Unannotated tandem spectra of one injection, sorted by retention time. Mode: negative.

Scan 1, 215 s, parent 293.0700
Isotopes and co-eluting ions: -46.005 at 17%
92.0237   9 | 96.9637   9 | 99.0587   9 | 135.0330   100 | 201.0455   18 | 231.0514   18 | 249.0637   18 | 293.0657   18

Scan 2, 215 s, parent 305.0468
135.0297   100 | 267.0810   34

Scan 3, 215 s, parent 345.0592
72.0027   11 | 73.0113   11 | 92.9209   11 | 94.9254   33 | 119.0465   11 | 125.0741   11 | 135.0313   100 | 136.0751   11 | 164.0698   11 | 177.0358   11 | 180.0718   11 | 181.0744   22 | 191.0498   11 | 193.0731   22 | 267.0649   71 | 283.1065   22 | 293.0657   11

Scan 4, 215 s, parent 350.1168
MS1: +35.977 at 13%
42.0017   67 | 91.0530   33 | 97.0481   33 | 135.0297   33 | 144.0481   33 | 144.8672   67 | 154.0932   33 | 158.0569   33 | 162.0513   33 | 180.0435   33 | 180.0567   33 | 180.0699   67 | 229.1374   100 | 283.1159   33 | 292.0682   33 | 312.0865   33 | 314.1004   33

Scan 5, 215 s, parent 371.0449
42.9992   50 | 120.9737   25 | 135.0281   100 | 231.0450   25 | 238.9978   25 | 249.0570   25 | 275.0598   25 | 371.0488   50

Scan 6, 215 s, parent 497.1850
70.9466   25 | 72.9477   25 | 87.0567   25 | 87.9703   25 | 89.9702   25 | 135.0264   25 | 135.0411   50 | 140.9768   50 | 142.9674   25 | 148.0419   50 | 148.0488   25 | 176.9479   25 | 193.9801   50 | 195.9598   25 | 195.9775   100 | 218.0943   50 | 248.9772   50 | 260.0867   25 | 275.0552   25 | 299.9857   50 | 301.9725   50 | 302.9818   50 | 303.9707   25 | 354.9733   25 | 407.9830   25 | 458.9881   25 | 462.9734   25

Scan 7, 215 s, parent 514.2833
70.9430   6 | 87.9716   6 | 89.9676   6 | 123.9499   6 | 140.9768   26 | 142.9725   32 | 144.8689   6 | 193.9781   19 | 195.9755   13 | 197.9772   6 | 246.9725   6 | 248.9816   6 | 260.0709   6 | 299.9808   6 | 300.0003   6 | 300.9697   6 | 301.9676   6 | 301.9896   19 | 303.9731   6 | 304.3138   6 | 354.9839   6 | 355.9879   6 | 356.9722   6 | 407.9915   6 | 437.1051   6 | 460.9892   6 | 497.1634   6 | 514.2863   100

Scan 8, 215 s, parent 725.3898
140.9734   4 | 193.9703   4 | 197.9732   4 | 514.2831   13 | 725.3896   100

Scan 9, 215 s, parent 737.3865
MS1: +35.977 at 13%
155.0645   5 | 241.0092   10 | 419.2593   5 | 514.2863   5 | 581.3259   5 | 725.3480   16 | 725.3782   50 | 725.4047   21 | 726.3815   5 | 737.3901   100

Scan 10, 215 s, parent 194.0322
99.9247   100 | 158.8456   33

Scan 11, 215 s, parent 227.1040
41.9989   100 | 92.9276   100 | 94.9157   50

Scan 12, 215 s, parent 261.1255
41.9971   10 | 74.0269   100 | 79.0379   5 | 82.0657   10 | 88.0321   5 | 97.0370   5 | 122.0517   5 | 130.0858   10 | 130.0922   5 | 136.0602   10 | 144.8569   5 | 149.0676   5 | 151.0885   15 | 180.0641   5 | 183.0708   5 | 183.1126   5 | 215.1100   5

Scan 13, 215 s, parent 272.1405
41.9980   50 | 91.0623   100 | 96.9249   50 | 115.0861   50 | 144.0429   50 | 158.0620   50

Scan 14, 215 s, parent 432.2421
80.9632   100 | 86.0227   33 | 121.9865   33 | 152.8797   33 | 173.0591   33 | 193.9779   33 | 263.2368   100 | 281.2486   33 | 306.2726   67 | 350.2578   100 | 388.2492   67

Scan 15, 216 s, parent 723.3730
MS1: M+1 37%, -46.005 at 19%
140.9650   25 | 140.9816   25 | 142.9673   25 | 193.9799   50 | 195.9655   25 | 241.0133   25 | 246.9811   25 | 409.2806   25 | 448.2917   75 | 448.3125   100

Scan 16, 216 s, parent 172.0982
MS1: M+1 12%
130.0922   100

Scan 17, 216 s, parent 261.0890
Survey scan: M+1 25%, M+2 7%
41.9962   25 | 46.9927   25 | 74.0269   100 | 82.0657   50 | 97.0370   25 | 110.0652   25 | 130.0906   50 | 144.8670   25 | 151.0989   25 | 183.0727   25 | 183.0803   25 | 199.0896   25

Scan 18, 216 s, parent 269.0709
74.0245   45 | 87.0540   15 | 92.0209   15 | 92.9289   30 | 93.0265   15 | 94.9253   30 | 98.0264   15 | 115.0485   15 | 125.0347   30 | 135.0312   100 | 136.0340   30 | 136.0438   15 | 137.0322   30 | 143.0479   45 | 233.0204   30 | 233.0418   30

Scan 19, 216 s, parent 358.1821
72.9440   67 | 72.9956   33 | 74.0232   33 | 87.9702   33 | 89.9728   33 | 92.9289   67 | 94.9239   33 | 110.9145   33 | 119.0449   33 | 125.9508   33 | 135.0426   33 | 140.9683   33 | 140.9800   33 | 142.9774   100 | 150.0557   33 | 162.0600   67 | 180.0641   33 | 192.0590   67 | 192.0687   33 | 193.9740   67 | 195.9792   33 | 242.1862   33 | 262.1936   67 | 263.1752   100 | 267.0623   33 | 280.2033   67 | 282.1094   33 | 296.0823   33 | 312.1830   33 | 324.1909   67

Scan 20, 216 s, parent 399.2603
115.0861   60 | 116.0680   20 | 130.0858   60 | 143.1169   20 | 171.1034   20 | 187.1004   20 | 228.1768   20 | 267.0715   20 | 284.2516   20 | 298.2478   20 | 344.1130   60 | 355.2642   100 | 355.2774   20 | 399.2569   80

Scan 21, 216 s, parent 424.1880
74.0245   67 | 87.9741   33 | 104.0339   33 | 115.0861   33 | 140.9750   33 | 141.0667   67 | 172.0771   67 | 185.1585   33 | 189.0583   33 | 189.0699   100 | 189.0815   33 | 193.9740   33 | 217.1385   33 | 233.1298   33 | 260.0729   100 | 344.1156   33 | 355.2615   33 | 355.2854   33 | 362.1515   67 | 394.1299   33 | 394.1410   67 | 399.2541   67

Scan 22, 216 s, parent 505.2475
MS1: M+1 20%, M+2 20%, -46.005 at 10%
130.0842   33 | 172.0716   67 | 260.0616   33 | 260.0797   100 | 355.2668   33 | 424.1845   33

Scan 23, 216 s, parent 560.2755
88.0387   4 | 244.1033   4 | 260.0661   4 | 260.1341   4 | 302.1529   18 | 326.7487   4 | 505.2379   4 | 530.2610   46 | 531.2581   9 | 542.2482   9 | 543.0797   4 | 558.5392   4 | 560.2740   100

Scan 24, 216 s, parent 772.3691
140.9733   9 | 302.1529   9 | 530.2352   9 | 530.2643   47 | 530.2805   9 | 560.2740   61 | 660.6544   9 | 685.4750   9 | 728.3248   38 | 728.3513   19 | 772.3643   100

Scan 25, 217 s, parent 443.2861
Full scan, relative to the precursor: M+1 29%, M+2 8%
70.9513   25 | 74.0257   25 | 87.9702   50 | 118.0475   25 | 123.9498   25 | 127.9425   25 | 130.0907   25 | 140.9684   25 | 140.9784   50 | 142.9724   25 | 193.9878   75 | 195.9754   75 | 228.1621   25 | 229.9420   25 | 246.9812   50 | 246.9967   25 | 248.9705   25 | 250.9743   25 | 268.1267   25 | 299.9856   50 | 301.9894   75 | 303.9901   25 | 353.0009   25 | 355.2723   50 | 399.2516   75 | 399.2684   100 | 413.2418   25 | 413.2732   75

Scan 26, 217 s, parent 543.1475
87.9715   33 | 135.0247   33 | 135.0313   67 | 140.9750   33 | 142.9691   33 | 193.9800   67 | 195.9794   100 | 197.9751   100 | 248.9727   33 | 271.0591   33 | 299.9880   33 | 301.9748   67 | 303.9803   33 | 354.9731   67 | 355.2617   33 | 356.9800   33 | 371.0811   33 | 399.2487   33 | 407.0978   100 | 407.9743   33 | 408.9768   33 | 409.9833   33 | 428.2518   33 | 460.9769   33 | 462.9974   33

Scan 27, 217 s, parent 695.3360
70.9430   25 | 140.9734   25 | 142.9758   75 | 144.9686   75 | 154.8738   25 | 193.9761   50 | 195.9754   75 | 197.9692   50 | 199.9651   25 | 303.9656   25 | 392.3189   50 | 409.3235   25 | 409.9691   25 | 411.9773   25 | 426.9850   25 | 428.3013   50 | 428.9791   25 | 446.3008   25 | 461.9821   25 | 463.9866   50 | 464.9860   25 | 487.4764   25 | 488.4666   25 | 489.4826   50 | 489.5075   25 | 490.5059   50 | 491.4898   25 | 492.4809   50 | 515.9860   50 | 516.9791   50 | 517.0142   25 | 517.9700   25 | 518.9842   50 | 543.4992   50 | 569.9813   50 | 695.3443   100

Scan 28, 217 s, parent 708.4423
92.9290   50 | 208.8481   50 | 268.8059   100 | 322.7455   50 | 324.7352   50 | 384.7026   50 | 460.6512   50 | 592.1524   50 | 611.3023   50 | 673.2248   50 | 673.2977   50 | 690.0854   50 | 695.3332   100 | 695.3480   50 | 708.4517   50

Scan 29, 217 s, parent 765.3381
94.9267   25 | 460.9890   25 | 462.2993   25 | 462.9944   50 | 463.6719   25 | 479.3205   25 | 480.0099   25 | 480.6658   100 | 481.3099   25 | 481.3499   50 | 481.9883   25 | 498.3325   50 | 688.4106   25 | 709.3458   25 | 765.3438   50

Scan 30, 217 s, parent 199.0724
74.0233   100

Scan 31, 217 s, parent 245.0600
74.0233   100 | 98.0571   25 | 100.0035   100 | 113.0781   25 | 125.0662   25 | 131.0847   50

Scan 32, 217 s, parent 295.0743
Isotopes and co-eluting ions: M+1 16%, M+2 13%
59.0139   50 | 74.0209   100 | 93.0360   50 | 99.0558   50 | 111.0566   50 | 119.0480   100 | 133.0498   50 | 148.0692   50 | 148.0795   100 | 158.0586   50 | 160.0700   50 | 202.0708   50 | 207.0487   50 | 217.0993   100

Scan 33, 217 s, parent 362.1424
94.9212   50 | 197.9534   50 | 207.0467   100 | 236.0720   50 | 326.0964   50 | 326.9724   50 | 344.9818   50

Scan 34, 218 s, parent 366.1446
73.0389   33 | 85.0079   33 | 107.0436   33 | 119.0450   33 | 130.0827   33 | 130.0955   33 | 180.0680   33 | 193.1004   33 | 206.0511   100 | 207.0346   33 | 237.0921   67 | 248.0556   33 | 249.0547   67 | 263.0363   33 | 278.0718   33 | 307.0627   67 | 322.1702   33 | 328.2186   67

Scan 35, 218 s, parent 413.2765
88.0401   100 | 89.9715   50 | 116.0681   50 | 129.0638   50 | 130.0779   50 | 131.0814   50 | 142.9724   50 | 144.9737   50 | 157.1308   50 | 195.9754   50 | 197.9751   50 | 229.1671   50 | 255.0780   50 | 255.0937   50 | 274.1469   50 | 280.2011   50 | 310.0938   50 | 327.2393   50 | 360.1463   50 | 360.1729   50 | 369.2293   100

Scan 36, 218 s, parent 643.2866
142.9674   33 | 152.9927   33 | 411.9802   33 | 436.4853   33 | 462.9883   33 | 469.2924   33 | 490.4872   33 | 500.1566   33 | 599.3753   100

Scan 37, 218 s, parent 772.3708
417.2102   33 | 588.6255   33 | 643.2829   67 | 643.3863   100 | 685.4754   33 | 685.5048   67 | 728.3404   67

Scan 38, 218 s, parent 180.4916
45.0012   7 | 72.9969   33 | 74.0015   5 | 77.0432   4 | 93.0387   11 | 105.0382   5 | 106.0429   4 | 107.0538   29 | 117.0390   9 | 119.0496   40 | 133.0239   4 | 134.0387   81 | 135.0460   100 | 163.0437   26

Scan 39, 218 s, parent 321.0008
43.0011   33 | 119.0450   33 | 120.9675   33 | 125.9493   33 | 144.8621   33 | 160.9655   33 | 163.0401   100 | 267.0074   67 | 285.0199   67 | 285.0365   67

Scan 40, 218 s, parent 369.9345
42.0053   2 | 78.9592   2 | 100.0077   14 | 119.0480   26 | 163.0419   15 | 206.0491   77 | 207.0508   4 | 218.0527   2 | 246.0436   5 | 263.0500   100 | 264.0468   6 | 352.0854   2

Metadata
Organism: Homo sapiens
MS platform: ABI Sciex 6600 TripleTOF
Material: Cultured cells
Strain: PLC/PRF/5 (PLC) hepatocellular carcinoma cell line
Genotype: wild type
Sample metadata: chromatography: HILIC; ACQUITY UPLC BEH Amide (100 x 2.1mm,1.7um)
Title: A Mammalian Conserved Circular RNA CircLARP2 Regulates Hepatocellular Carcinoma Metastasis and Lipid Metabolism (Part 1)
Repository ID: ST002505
